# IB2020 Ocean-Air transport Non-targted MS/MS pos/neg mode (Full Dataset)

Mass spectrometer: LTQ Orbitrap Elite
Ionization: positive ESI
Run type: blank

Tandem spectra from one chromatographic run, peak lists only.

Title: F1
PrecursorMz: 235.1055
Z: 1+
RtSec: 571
mz: [111.0531,151.0384,235.1054]
rel_int: [17,52,100]

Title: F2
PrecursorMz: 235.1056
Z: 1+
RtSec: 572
mz: [111.0531,151.0384,235.1053]
rel_int: [17,45,100]

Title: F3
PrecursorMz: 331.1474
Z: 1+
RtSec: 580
mz: [114.9607,130.9377,145.9899,153.1018,154.1080,164.0005,170.0849,179.0526,186.1642,202.1413,234.1135,331.1470]
rel_int: [4,2,13,3,23,48,51,31,32,64,9,100]

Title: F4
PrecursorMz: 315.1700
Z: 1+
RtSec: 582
mz: [114.9607,153.1018,154.1080,170.0850,186.1643,187.1111,315.1698]
rel_int: [3,4,34,62,3,4,100]

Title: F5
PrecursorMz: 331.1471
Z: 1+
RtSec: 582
mz: [58.0143,79.9697,86.9194,87.0970,98.1275,103.8692,145.9896,152.0222,154.1083,159.0641,164.0003,170.0850,179.0527,185.0440,186.1641,202.1418,223.0221,234.1123,235.0180,245.8903,262.1491,313.9518,331.1480]
rel_int: [5,5,5,5,5,6,17,6,24,13,39,30,32,5,26,50,8,6,5,5,6,9,100]

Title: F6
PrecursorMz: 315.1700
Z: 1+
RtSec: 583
mz: [114.9609,153.1016,154.1079,170.0850,186.1641,187.1111,315.1695]
rel_int: [3,3,33,63,3,4,100]

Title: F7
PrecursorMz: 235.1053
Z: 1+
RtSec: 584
mz: [111.0531,151.0384,235.1054]
rel_int: [17,49,100]

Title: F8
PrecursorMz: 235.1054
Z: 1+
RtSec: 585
mz: [111.0531,151.0385,235.1056]
rel_int: [16,47,100]

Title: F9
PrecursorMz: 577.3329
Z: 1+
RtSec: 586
mz: [54.0545,63.0398,82.0706,84.9187,109.1003,112.8943,125.8699,145.1426,147.9187,195.0976,224.8181,383.2388,405.2233,410.4028,418.3011,442.8669,577.3292]
rel_int: [5,6,5,4,7,4,5,6,5,11,5,11,100,5,5,5,98]

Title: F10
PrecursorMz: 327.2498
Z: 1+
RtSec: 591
mz: [73.0517,93.9033,95.0154,95.0853,98.9844,111.0679,113.0264,118.0314,134.0834,153.0449,182.0537,233.0356,309.2610]
rel_int: [5,5,100,11,8,5,19,19,5,6,6,8,8]

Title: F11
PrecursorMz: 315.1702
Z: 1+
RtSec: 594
mz: [114.9609,153.1015,154.1080,170.0851,186.1644,187.1110,283.1133,315.1697]
rel_int: [3,3,32,58,3,5,2,100]

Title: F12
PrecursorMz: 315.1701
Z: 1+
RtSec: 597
mz: [114.9608,153.1014,154.1081,170.0852,181.0860,186.1643,187.1113,283.1159,315.1699]
rel_int: [3,3,32,62,3,3,6,2,100]

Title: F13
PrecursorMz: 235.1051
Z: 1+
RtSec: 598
mz: [111.0530,151.0383,235.1054]
rel_int: [18,51,100]

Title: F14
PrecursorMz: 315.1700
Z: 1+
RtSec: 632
mz: [114.9608,153.1012,154.1079,170.0850,186.1645,187.1111,315.1693]
rel_int: [3,4,33,65,4,8,100]

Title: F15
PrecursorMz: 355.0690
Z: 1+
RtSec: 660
mz: [73.0464,91.0568,93.0361,109.0672,114.0729,254.2469,268.9775,285.0084,286.9879,303.0190,304.9978,339.0365,355.0687]
rel_int: [8,100,3,4,19,3,34,76,25,49,7,3,80]

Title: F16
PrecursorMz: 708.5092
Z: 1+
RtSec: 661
mz: [439.2009,495.2636,551.3259,607.3885,663.4507]
rel_int: [8,97,100,36,4]

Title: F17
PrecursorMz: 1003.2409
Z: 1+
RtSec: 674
mz: [81.0668,168.8466,356.2300,357.7071,387.1042,416.6513,508.1942,644.7193,688.6357,760.7970,847.1379,1003.2367]
rel_int: [6,9,6,9,6,7,6,6,6,7,6,100]

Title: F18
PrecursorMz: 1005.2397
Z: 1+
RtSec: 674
mz: [53.9289,60.9260,66.8984,130.1146,146.9753,188.2024,213.1784,222.1437,232.0765,322.8158,336.4104,459.1328,872.4756,893.9554,1005.2388]
rel_int: [5,5,6,5,5,4,5,5,5,5,5,5,5,6,100]

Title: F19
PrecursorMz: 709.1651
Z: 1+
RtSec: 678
mz: [65.0852,66.9840,115.0226,187.0598,357.9559,612.9343,662.4724,709.1647]
rel_int: [2,1,1,2,2,2,2,100]

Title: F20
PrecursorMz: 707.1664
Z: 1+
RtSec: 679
mz: [58.8934,66.9731,109.0470,114.8438,119.1141,128.0318,251.8096,291.0605,316.7188,397.3027,436.7397,452.4839,459.2930,485.3701,519.3641,550.7855,580.7556,618.1855,691.3967,696.2393,698.2882,707.1656]
rel_int: [2,2,2,3,3,3,3,2,2,3,2,2,2,3,3,3,3,3,4,3,3,100]

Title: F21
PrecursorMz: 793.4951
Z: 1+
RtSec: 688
mz: [57.0664,59.8921,60.9287,69.0522,77.0578,80.8830,119.8887,133.0894,173.0024,179.8575,183.9186,223.9130,282.8187,470.7680,481.2732,514.1339,535.3187,768.0851,793.5049]
rel_int: [5,5,5,6,6,5,6,6,6,7,6,7,6,6,26,9,10,6,100]

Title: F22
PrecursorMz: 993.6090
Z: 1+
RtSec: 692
mz: [58.9932,61.9040,94.0265,129.0539,147.0636,191.1058,199.8596,200.7996,201.1117,213.2484,288.0420,313.2349,314.2395,401.2158,446.6696,459.1191,481.2751,482.2747,535.3199,630.5151,681.3797,735.4103,754.8242,788.1851,801.7755,804.5023,881.4617,960.4428,993.6068]
rel_int: [2,2,3,2,2,2,3,2,4,2,2,10,3,4,2,2,19,4,16,2,11,5,2,2,2,2,4,2,100]

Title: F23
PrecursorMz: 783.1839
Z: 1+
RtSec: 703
mz: [70.9247,81.9615,93.0697,152.0260,165.1842,265.2010,289.8493,454.8877,516.2509,527.3285,767.1626,783.1837]
rel_int: [1,1,1,1,1,1,1,1,1,1,1,100]

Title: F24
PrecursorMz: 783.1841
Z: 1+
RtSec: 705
mz: [55.9249,56.9902,59.9692,68.0228,96.9659,133.9281,153.9347,154.0669,160.8804,167.8563,233.0760,377.7800,423.2020,527.3314,542.2224,556.4433,684.9673,693.7929,783.1826]
rel_int: [5,6,5,6,6,5,5,5,5,6,10,5,6,30,6,5,6,8,100]

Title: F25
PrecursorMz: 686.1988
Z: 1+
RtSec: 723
mz: [91.0568,114.0727,119.0247,149.0436,167.0548,169.0517,208.8628,213.0635,221.0828,225.0427,226.0427,227.0392,239.0939,240.0931,241.0925,258.2660,285.0084,291.3606,299.0600,300.0587,301.0587,341.0163,355.0683,356.0659,357.0665,359.0267,360.0273,361.0251,364.0451,420.9852,431.0826,486.1140,506.9541,557.3225,618.7360,628.0457]
rel_int: [45,11,6,13,25,9,6,6,6,31,10,9,40,11,11,6,13,7,21,11,16,9,17,16,30,77,48,100,6,10,10,7,7,6,8,6]

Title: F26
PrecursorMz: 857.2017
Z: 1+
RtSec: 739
mz: [78.0252,86.9753,97.9953,114.8835,149.1915,198.2131,205.8499,215.9505,269.8709,271.2700,272.7916,325.3414,508.8480,761.0968,812.2826,842.1669,857.2014]
rel_int: [2,2,2,2,2,2,2,2,2,2,2,2,2,2,2,2,100]

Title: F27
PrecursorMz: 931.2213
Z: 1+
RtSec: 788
mz: [63.0722,63.9127,86.0205,86.1140,118.9998,127.1224,129.9346,148.9389,188.2200,188.2358,221.2362,237.9586,242.1989,300.8646,308.6756,444.8288,538.0876,561.8611,655.8049,694.5251,931.2188]
rel_int: [3,3,3,3,3,4,3,3,3,4,3,3,4,3,4,3,3,3,3,4,100]

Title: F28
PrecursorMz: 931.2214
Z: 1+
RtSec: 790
mz: [67.9101,103.9895,109.1208,109.8616,154.9603,358.6955,516.1122,525.4085,679.9278,685.1075,796.0070,815.2968,844.0305,921.7538,924.1018,931.2193]
rel_int: [3,3,3,3,3,3,3,3,3,3,3,3,3,3,3,100]

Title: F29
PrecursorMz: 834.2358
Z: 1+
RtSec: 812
mz: [91.0567,149.0443,167.0546,168.0547,169.0508,221.0831,225.0418,226.0437,239.0942,240.0946,241.0900,268.9780,270.9761,281.0491,285.0084,286.0081,286.9840,299.0604,300.0601,301.0573,303.0177,344.9757,355.0681,356.0688,357.0655,359.0268,360.0273,361.0243,373.0779,374.0777,415.0324,417.0306,418.9912,420.9890,722.9363,779.5934]
rel_int: [26,16,65,12,7,14,26,12,87,22,23,11,8,9,19,10,6,100,37,43,12,15,85,43,56,39,21,22,14,13,12,11,11,10,6,6]

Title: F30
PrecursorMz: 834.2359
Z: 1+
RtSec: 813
mz: [91.0569,114.0728,149.0445,167.0546,168.0546,221.0835,225.0416,227.0205,227.0394,239.0941,240.0950,241.0905,268.9765,281.0524,285.0081,299.0605,300.0605,301.0586,303.0181,344.9748,345.9723,346.9730,355.0682,356.0683,357.0663,359.0263,360.0272,361.0257,373.0768,374.0764,375.0756,415.0344,417.0328,418.9895,419.9936,612.5511]
rel_int: [28,7,18,53,6,9,29,10,6,78,22,19,5,7,12,100,34,39,14,12,5,6,71,35,57,35,21,23,18,10,10,10,10,10,9,5]

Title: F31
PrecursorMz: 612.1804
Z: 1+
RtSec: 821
mz: [91.0568,114.0728,149.0442,167.0547,169.0511,221.0833,223.0795,225.0418,239.0940,240.0944,241.0908,268.9771,269.9766,270.9746,285.0081,286.0086,287.0092,288.9859,299.0604,300.0608,301.0579,303.0189,304.0194,305.0173,344.9752,346.9733,355.0684,356.0689,357.0664,373.0775,374.0788,375.0771,417.0317,418.9930,419.9933,420.9914]
rel_int: [41,8,9,31,6,9,4,4,53,16,23,9,4,6,19,10,13,5,38,16,33,12,5,10,5,8,58,37,100,10,7,18,8,6,5,19]

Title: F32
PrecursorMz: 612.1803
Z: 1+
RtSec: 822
mz: [91.0568,93.0537,114.0727,149.0444,167.0548,169.0511,221.0835,223.0812,225.0420,239.0941,240.0949,241.0910,268.9774,270.9745,285.0083,286.0089,287.0095,288.9858,299.0605,300.0612,301.0580,303.0198,304.0190,305.0179,344.9742,346.9726,355.0684,356.0691,357.0665,373.0784,374.0793,375.0772,417.0321,418.9938,419.9936,420.9919]
rel_int: [43,4,7,9,29,7,10,4,5,55,17,25,9,6,21,9,15,4,40,17,33,13,5,8,6,8,63,39,100,11,8,18,10,6,6,20]

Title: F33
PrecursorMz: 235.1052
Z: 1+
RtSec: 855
mz: [111.0531,151.0384,189.0906,211.9263,217.0857,217.1213,226.8909,235.1059]
rel_int: [19,50,2,3,2,2,3,100]

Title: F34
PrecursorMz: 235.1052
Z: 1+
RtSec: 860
mz: [111.0530,151.0383,211.9266,226.8925,235.1058]
rel_int: [15,47,2,2,100]

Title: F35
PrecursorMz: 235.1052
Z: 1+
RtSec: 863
mz: [111.0530,151.0382,211.9274,217.0857,217.1224,235.1055]
rel_int: [18,48,2,1,2,100]

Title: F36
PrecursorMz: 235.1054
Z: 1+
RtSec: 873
mz: [111.0531,151.0385,189.1271,211.9269,217.1211,217.1576,235.1059]
rel_int: [18,51,2,2,2,2,100]

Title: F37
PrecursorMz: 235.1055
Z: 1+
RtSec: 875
mz: [111.0531,151.0383,175.1107,211.9262,217.0847,235.1057]
rel_int: [18,48,2,2,2,100]

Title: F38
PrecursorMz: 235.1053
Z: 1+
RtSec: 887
mz: [111.0529,151.0382,217.0850,217.1220,235.1057]
rel_int: [17,47,2,2,100]

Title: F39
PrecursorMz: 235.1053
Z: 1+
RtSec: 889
mz: [111.0530,151.0382,217.1207,235.1056]
rel_int: [18,49,2,100]

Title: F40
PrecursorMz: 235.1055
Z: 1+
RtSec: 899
mz: [111.0529,151.0382,217.0863,235.1056]
rel_int: [17,48,1,100]

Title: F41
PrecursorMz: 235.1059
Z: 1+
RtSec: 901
mz: [111.0530,151.0384,217.1208,235.1055]
rel_int: [16,46,1,100]

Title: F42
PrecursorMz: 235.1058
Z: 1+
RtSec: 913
mz: [111.0530,151.0385,175.1105,189.0892,189.1261,193.1212,207.0638,207.1365,211.7611,217.0831,217.1211,235.1062]
rel_int: [15,45,2,3,2,3,2,2,1,3,3,100]

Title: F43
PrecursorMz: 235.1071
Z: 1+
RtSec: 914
mz: [111.0533,121.0638,151.0384,175.0750,189.0904,193.1229,217.0854,217.1203,235.1061]
rel_int: [19,2,49,2,4,3,3,3,100]
